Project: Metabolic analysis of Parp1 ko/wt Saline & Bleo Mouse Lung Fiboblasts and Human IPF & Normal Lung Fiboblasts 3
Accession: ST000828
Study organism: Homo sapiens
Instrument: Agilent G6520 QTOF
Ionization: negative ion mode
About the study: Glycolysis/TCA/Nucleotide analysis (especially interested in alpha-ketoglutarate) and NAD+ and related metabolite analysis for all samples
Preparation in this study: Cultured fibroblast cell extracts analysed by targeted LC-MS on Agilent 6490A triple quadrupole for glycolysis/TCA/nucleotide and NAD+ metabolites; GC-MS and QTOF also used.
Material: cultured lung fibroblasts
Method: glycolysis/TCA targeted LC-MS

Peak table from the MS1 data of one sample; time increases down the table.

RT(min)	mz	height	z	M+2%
16.10	143.107	8.4e2	-	-
16.11	227.201	9.3e2	-	-
16.11	339.033	6.8e2	-	-
16.13	261.055	1.4e3	-	-
16.13	250.978	5.9e2	-	-
16.13	223.022	5.8e2	-	-
16.15	284.269	9.3e2	-	-
16.15	487.286	7.6e2	-	-
16.15	1063.018	6.9e2	-	-
16.16	1031.014	1.5e3	-	-
16.16	983.997	1.2e3	-	-
16.16	581.953	6.5e2	-	-
16.18	176.044	6.9e2	-	-
16.23	194.907	8.9e2	-	-
16.23	174.987	6.7e2	-	-
16.26	258.921	1.2e3	-	-
16.28	984.011	1.3e3	-	-
16.30	299.005	7.0e2	-	-
16.30	129.090	6.1e2	-	-
16.30	940.008	5.9e2	-	-
16.33	273.092	1.3e3	-	-
16.33	285.100	1.0e3	-	-
16.35	281.246	8.6e2	-	-
16.36	254.077	1.6e3	-	-
16.36	228.098	1.5e3	-	-
16.36	311.168	6.9e2	-	-
16.38	401.989	1.6e3	1	-
16.38	657.122	1.5e3	1	-
16.38	673.095	1.2e3	-	-
16.38	193.056	9.2e2	-	-
16.38	197.056	7.1e2	-	-
16.40	386.015	1.6e3	-	-
16.40	248.080	1.2e3	-	-
16.40	346.030	1.1e3	-	-
16.40	160.006	9.9e2	-	-
16.40	388.014	7.5e2	-	-
16.41	318.077	1.1e3	-	-
16.41	497.164	9.1e2	-	-
16.41	193.098	8.7e2	-	-
16.41	305.023	6.7e2	-	-
16.43	177.033	1.2e3	-	-
16.43	242.080	8.1e2	-	-
16.43	229.087	7.5e2	-	-
16.45	856.972	6.3e2	-	-
16.46	330.056	1.4e3	-	-
16.46	978.966	5.9e2	-	-
16.48	345.031	1.3e3	-	-
16.48	1029.436	1.0e3	1	-
16.48	193.053	8.5e2	-	-
16.50	318.074	1.1e3	-	-
16.50	403.985	9.1e2	-	-
16.50	243.097	7.1e2	-	-
16.50	514.216	6.5e2	2	-
16.50	354.049	5.8e2	-	-
16.51	958.389	9.6e2	-	-
16.53	315.180	8.5e2	-	-
16.53	197.806	7.5e2	-	-
16.53	325.021	7.4e2	-	-
16.53	136.889	6.6e2	-	-
16.55	235.178	6.8e2	-	-
16.55	478.692	5.9e2	-	-
16.56	667.188	1.6e3	1	-
16.58	295.042	1.3e3	-	-
16.58	967.993	8.7e2	-	-
16.58	208.069	6.9e2	-	-
16.60	641.209	1.7e3	1	-
16.60	325.016	1.2e3	-	-
16.60	958.399	1.0e3	1	-
16.61	202.072	6.4e2	-	-
16.61	470.255	6.2e2	-	-
16.66	134.864	8.5e2	-	-
16.66	143.046	8.4e2	-	-
16.66	299.003	7.6e2	-	-
16.66	174.987	6.5e2	-	-
16.66	192.956	6.1e2	-	-
16.66	209.933	5.9e2	-	-
16.68	116.967	1.1e3	-	-
16.68	345.084	6.2e2	-	-
16.70	176.042	7.4e2	-	-
16.71	258.918	8.0e2	-	-
16.73	482.142	6.1e2	-	-
16.73	305.027	5.7e2	-	-
16.75	401.990	7.8e2	-	-
16.75	152.938	7.7e2	-	-
16.75	253.216	6.6e2	-	-
16.75	785.974	5.9e2	-	-
16.76	284.124	1.1e3	-	-
16.76	311.163	8.1e2	-	-
16.76	199.072	7.0e2	-	-
16.78	284.126	1.0e3	-	-
16.78	234.921	7.0e2	-	-
16.80	277.019	6.2e2	-	-
16.81	333.094	1.3e3	-	-
16.81	1005.974	7.5e2	-	-
16.81	319.094	7.1e2	-	-
16.83	245.112	1.5e3	-	-
16.83	267.091	1.2e3	-	-
16.83	116.969	1.1e3	-	-
16.83	285.105	9.4e2	-	-
16.83	249.977	5.8e2	-	-
16.85	376.046	8.0e2	-	-
16.86	351.101	1.3e3	-	-
16.86	136.932	1.1e3	-	-
16.86	171.136	1.0e3	-	-
16.86	284.265	9.5e2	-	-
16.86	171.101	9.5e2	-	-
16.86	130.052	6.5e2	-	-
16.86	409.063	5.8e2	-	-
16.88	857.973	1.1e3	-	-
16.88	145.060	9.3e2	-	-
16.88	134.865	9.1e2	-	-
16.88	302.099	9.0e2	-	-
16.88	232.009	8.5e2	-	-
16.88	192.018	8.0e2	-	-
16.90	219.068	1.1e3	-	-
16.90	239.059	9.0e2	-	-
16.90	129.090	8.8e2	-	-
16.90	232.063	8.4e2	-	-
16.90	581.957	7.8e2	-	-
16.90	1010.021	6.9e2	-	-
16.90	174.954	5.9e2	-	-
16.90	291.096	5.7e2	-	-
16.91	249.031	1.4e3	-	-
16.91	267.089	9.5e2	-	-
16.91	389.057	7.3e2	-	-
16.91	130.048	6.8e2	-	-
16.93	273.124	1.1e3	-	-
16.95	78.959	1.5e3	-	-
16.95	409.059	6.7e2	-	-
16.96	129.018	9.8e2	-	-
16.96	258.919	9.1e2	-	-
16.96	177.039	7.3e2	-	-
16.96	369.072	7.0e2	-	-
16.96	156.987	6.3e2	-	-
16.98	285.099	1.2e3	-	-
16.98	176.982	1.1e3	-	-
16.98	132.866	1.0e3	-	-
16.98	159.066	8.0e2	-	-
16.98	371.060	6.6e2	-	-
17.00	334.032	1.4e3	-	-
17.00	173.084	1.2e3	-	-
17.01	145.052	9.9e2	-	-
17.01	130.088	7.2e2	-	-
17.03	152.936	7.6e2	-	-
17.03	235.178	6.3e2	-	-
17.05	328.058	1.1e3	-	-
17.05	131.034	9.1e2	-	-
17.05	174.962	6.9e2	-	-
17.06	614.142	8.2e2	-	-
17.08	284.268	1.1e3	-	-
17.08	193.053	8.3e2	-	-
17.10	536.069	1.7e3	-	-
17.10	285.102	9.5e2	-	-
17.10	308.990	8.9e2	-	-
17.13	300.047	1.2e3	-	-
17.13	288.968	1.0e3	-	-
17.13	116.007	9.1e2	-	-
17.13	274.025	8.5e2	-	-
17.15	302.943	1.2e3	-	-
17.15	176.044	7.7e2	-	-
17.15	232.921	6.5e2	-	-
17.16	325.043	1.7e3	-	-
17.16	152.939	6.8e2	-	-
17.16	68.050	6.6e2	-	-
17.18	258.923	6.7e2	-	-
17.20	304.941	7.3e2	-	-
17.21	261.052	8.5e2	-	-
17.21	190.017	6.8e2	-	-
17.23	235.990	1.2e3	-	-
17.23	136.936	9.5e2	-	-
17.23	281.248	8.5e2	-	-
17.23	349.050	8.1e2	-	-
17.23	411.000	7.4e2	-	-
17.23	511.020	6.3e2	-	-
17.25	348.084	1.5e3	-	-
17.25	357.093	7.8e2	-	-
17.25	411.006	7.2e2	-	-
17.25	336.997	6.9e2	-	-
17.25	517.040	6.0e2	-	-
17.26	314.965	1.6e3	-	-
17.26	323.000	1.3e3	-	-
17.26	171.100	1.0e3	-	-
17.26	364.940	8.5e2	-	-
17.26	371.019	7.5e2	-	-
17.26	431.033	7.2e2	-	-
17.26	531.088	6.9e2	-	-
17.26	390.997	6.8e2	-	-
17.28	583.068	1.6e3	1	-
17.28	519.047	1.6e3	-	-
17.28	264.039	1.6e3	-	-
17.28	384.976	1.4e3	-	-
17.28	319.040	1.0e3	-	-
17.28	112.041	9.9e2	-	-
17.28	247.038	9.7e2	-	-
17.28	431.039	9.4e2	-	-
17.28	343.017	8.3e2	-	-
17.28	536.085	7.8e2	-	-
17.28	375.029	6.5e2	-	-
17.28	199.167	6.0e2	-	-
17.30	984.002	1.1e3	-	-
17.30	338.973	1.0e3	-	-
17.30	399.007	9.9e2	-	-
17.30	299.002	8.0e2	-	-
17.31	198.998	1.5e3	-	-
17.31	387.001	1.5e3	-	-
17.31	384.984	1.2e3	-	-
17.31	940.000	7.2e2	-	-
17.31	613.082	7.0e2	-	-
17.33	332.953	1.3e3	-	-
17.33	378.969	1.0e3	-	-
17.33	232.882	7.5e2	-	-
17.33	334.953	6.9e2	-	-
17.33	328.972	6.2e2	-	-
17.35	446.054	1.1e3	-	-
17.35	394.944	9.6e2	-	-
17.35	267.043	5.7e2	-	-
17.36	171.134	1.1e3	-	-
17.36	216.909	9.0e2	-	-
17.36	400.968	8.8e2	-	-
17.38	316.978	1.6e3	-	-
17.38	426.078	1.0e3	-	-
17.38	337.003	8.1e2	-	-
17.38	258.920	7.6e2	-	-
17.38	136.932	7.2e2	-	-
17.38	176.930	6.4e2	-	-
17.40	302.532	1.5e3	-	-
17.40	1080.009	7.6e2	-	-
17.40	266.957	7.5e2	-	-
17.40	399.014	7.4e2	-	-
17.40	582.074	6.7e2	-	-
17.40	728.996	5.9e2	-	-
17.41	431.053	1.3e3	-	-
17.41	535.034	7.5e2	-	-
17.41	958.227	6.8e2	-	-
17.43	307.096	1.2e3	-	-
17.43	563.072	1.0e3	-	-
17.43	785.146	8.7e2	-	-
17.43	287.952	6.8e2	-	-
17.43	535.041	6.4e2	-	-
17.45	455.093	8.8e2	-	-
17.45	198.953	7.9e2	-	-
17.45	379.999	5.9e2	-	-
17.46	192.960	1.1e3	-	-
17.46	503.087	1.0e3	-	-
17.46	246.968	9.2e2	-	-
17.46	523.047	6.8e2	-	-
17.46	210.996	6.6e2	-	-
17.48	146.044	8.5e2	-	-
17.48	565.257	6.9e2	-	-
17.50	116.968	1.1e3	-	-
17.50	522.035	9.1e2	-	-
17.50	282.018	7.6e2	-	-
17.50	210.927	6.2e2	-	-
17.51	256.115	1.1e3	-	-
17.51	755.982	1.0e3	-	-
17.51	143.106	9.9e2	-	-
17.53	984.009	1.3e3	-	-
17.53	174.952	1.2e3	-	-
17.53	978.979	6.1e2	-	-
17.55	669.105	8.5e2	-	-
17.56	136.935	1.1e3	-	-
17.56	227.201	1.0e3	-	-
17.56	145.014	9.1e2	-	-
17.56	516.052	9.0e2	-	-
17.56	311.167	7.8e2	-	-
17.56	208.070	6.0e2	-	-
17.56	576.070	6.0e2	-	-
17.58	421.984	1.6e3	-	-
17.58	305.038	1.4e3	-	-
17.58	173.957	8.1e2	-	-
17.58	653.137	7.0e2	-	-
17.60	249.032	1.6e3	-	-
17.60	368.037	1.5e3	-	-
17.60	328.114	1.2e3	-	-
17.60	715.099	1.1e3	1	-
17.60	479.954	6.8e2	-	-
17.61	211.001	1.4e3	-	-
17.61	708.039	1.2e3	-	-
17.61	983.996	1.2e3	-	-
17.61	502.006	1.0e3	-	-
17.61	129.091	6.9e2	-	-
17.63	731.074	1.6e3	1	-
17.63	176.045	9.9e2	-	-
17.63	171.137	8.5e2	-	-
17.63	428.056	7.9e2	-	-
17.63	418.943	5.9e2	-	-
17.65	241.216	1.3e3	-	-
17.66	647.063	1.4e3	1	-
17.66	692.067	1.1e3	-	-
17.66	280.021	9.6e2	-	-
17.66	398.956	8.6e2	-	-
17.66	122.906	7.2e2	-	-
17.66	137.025	6.4e2	-	-
17.68	360.984	1.4e3	-	-
17.70	249.035	1.5e3	-	-
17.70	345.009	1.3e3	-	-
17.70	176.984	1.2e3	-	-
17.70	307.086	1.2e3	-	-
17.71	200.986	1.5e3	-	-
17.71	445.025	6.9e2	-	-
17.71	223.022	6.6e2	-	-
17.71	1034.981	5.9e2	-	-
17.75	481.982	1.3e3	-	-
17.75	466.010	1.2e3	-	-
17.75	132.937	7.8e2	-	-
17.75	136.930	7.6e2	-	-
17.75	280.025	7.0e2	-	-
17.75	579.977	5.8e2	-	-
17.76	478.981	1.3e3	-	-
17.76	305.035	1.1e3	-	-
17.76	458.958	9.9e2	-	-
17.76	442.986	8.4e2	-	-
17.76	299.004	7.1e2	-	-
17.78	255.114	7.6e2	-	-
17.78	338.066	5.8e2	-	-
17.80	493.025	1.2e3	-	-
17.80	421.997	6.5e2	-	-
17.81	112.936	1.7e3	-	-
17.81	156.937	9.6e2	-	-
17.83	284.265	7.0e2	-	-
17.83	301.119	6.3e2	-	-
17.83	142.019	6.1e2	-	-
17.85	354.054	1.0e3	-	-
17.85	480.966	7.1e2	-	-
17.85	178.973	6.0e2	-	-
17.86	305.039	9.0e2	-	-
17.86	246.970	7.9e2	-	-
17.86	136.862	6.8e2	-	-
17.88	134.892	1.3e3	-	-
17.88	136.887	5.9e2	-	-
17.90	330.893	1.4e3	-	-
17.90	170.902	1.3e3	-	-
17.90	272.874	9.2e2	-	-
17.91	314.894	1.4e3	-	-
17.91	324.945	1.3e3	-	-
17.91	291.031	1.1e3	-	-
17.91	130.088	6.3e2	-	-
17.93	78.959	1.4e3	-	-
17.93	198.918	1.0e3	-	-
17.93	939.999	9.9e2	-	-
17.93	856.978	9.2e2	-	-
17.93	175.946	8.7e2	-	-
17.93	246.966	7.8e2	-	-
17.93	214.893	7.6e2	-	-
17.93	728.996	5.9e2	-	-
17.93	196.926	5.7e2	-	-
17.95	254.915	1.0e3	-	-
17.95	294.879	7.5e2	-	-
17.95	368.831	7.4e2	-	-
17.95	390.865	7.1e2	-	-
17.96	116.972	7.8e2	-	-
17.96	352.855	7.1e2	-	-
17.96	402.923	5.8e2	-	-
17.98	984.000	1.3e3	-	-
17.98	116.969	1.2e3	-	-
17.98	1005.969	1.0e3	-	-
17.98	785.975	1.0e3	-	-
17.98	978.969	7.1e2	-	-
17.98	1034.987	6.5e2	-	-
17.98	882.022	6.4e2	-	-
17.98	887.985	6.2e2	-	-
18.00	236.023	1.5e3	-	-
18.00	258.919	6.6e2	-	-
18.00	145.013	6.4e2	-	-
18.03	307.083	1.1e3	-	-
18.05	604.063	1.0e3	-	-
18.05	235.177	6.9e2	-	-
18.06	588.076	1.4e3	1	-
18.06	172.901	6.1e2	-	-
18.08	588.071	1.6e3	-	-
18.08	284.267	1.0e3	-	-
18.08	1063.022	7.4e2	-	-
18.08	223.020	7.2e2	-	-
18.08	281.248	6.6e2	-	-
18.10	604.069	9.4e2	-	-
18.10	489.280	6.4e2	-	-
18.10	152.934	5.9e2	-	-
18.11	136.861	9.5e2	-	-
18.11	325.016	8.5e2	-	-
18.11	856.986	6.9e2	-	-
18.13	288.912	1.0e3	-	-
18.13	209.932	7.8e2	-	-
18.13	227.199	6.8e2	-	-
18.15	248.041	7.2e2	-	-
18.15	269.247	6.1e2	-	-
18.16	234.920	9.7e2	-	-
18.16	230.913	7.2e2	-	-
18.18	152.939	7.0e2	-	-
18.20	227.203	7.5e2	-	-
18.21	755.987	7.7e2	-	-
18.21	155.946	6.8e2	-	-
18.23	136.934	1.3e3	-	-
18.23	129.090	7.2e2	-	-
18.25	256.236	1.3e3	-	-
18.25	176.842	7.1e2	-	-
18.26	129.092	7.5e2	-	-
18.26	196.904	6.7e2	-	-
18.28	195.905	8.9e2	-	-
18.28	270.932	6.2e2	-	-
18.30	116.969	1.2e3	-	-
